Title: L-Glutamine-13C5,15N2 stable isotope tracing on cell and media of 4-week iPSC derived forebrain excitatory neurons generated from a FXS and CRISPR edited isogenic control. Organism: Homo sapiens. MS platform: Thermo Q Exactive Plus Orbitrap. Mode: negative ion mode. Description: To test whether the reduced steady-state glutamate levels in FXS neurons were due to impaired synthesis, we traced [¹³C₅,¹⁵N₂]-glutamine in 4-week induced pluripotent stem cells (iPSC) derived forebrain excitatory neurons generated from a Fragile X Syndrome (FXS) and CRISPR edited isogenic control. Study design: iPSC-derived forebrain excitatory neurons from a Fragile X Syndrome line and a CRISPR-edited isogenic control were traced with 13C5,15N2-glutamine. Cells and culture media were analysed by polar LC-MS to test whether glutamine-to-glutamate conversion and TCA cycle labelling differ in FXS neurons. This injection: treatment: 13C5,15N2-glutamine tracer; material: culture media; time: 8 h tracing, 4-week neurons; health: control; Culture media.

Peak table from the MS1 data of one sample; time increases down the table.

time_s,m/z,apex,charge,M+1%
687,230.068,1.7e5,-,-
687,181.051,1.4e5,-,-
687,220.084,1.4e5,-,-
687,164.065,1.4e5,-,-
693,115.014,2.1e5,-,-
693,267.100,1.5e5,-,-
695,104.024,2.2e5,-,-
695,76.987,1.9e5,-,-
695,84.019,1.6e5,-,-
695,129.029,1.4e5,-,-
695,109.003,1.4e5,-,-
696,238.870,1.9e5,-,-
696,154.946,1.5e5,-,-
700,78.958,8.5e5,-,-
702,158.943,1.4e5,-,-
705,134.046,4.0e5,-,-
705,579.028,2.4e5,1,57
705,74.992,1.6e5,-,-
706,237.871,2.0e5,-,-
706,128.932,1.6e5,-,-
708,228.089,7.3e5,-,-
708,229.084,4.2e5,1,3
708,219.088,4.1e5,-,-
708,230.068,3.4e5,-,-
708,224.094,3.1e5,-,-
708,197.083,2.7e5,-,-
708,178.073,2.7e5,-,-
708,246.100,2.7e5,-,-
708,131.043,2.3e5,-,-
708,197.057,2.3e5,-,-
708,190.081,1.9e5,-,-
708,145.015,1.8e5,-,-
708,211.062,1.8e5,-,-
708,181.051,1.7e5,-,-
708,175.025,1.6e5,-,-
708,203.076,1.6e5,-,-
708,151.070,1.5e5,-,-
708,206.057,1.5e5,-,-
708,189.089,1.4e5,-,-
708,138.019,1.4e5,-,-
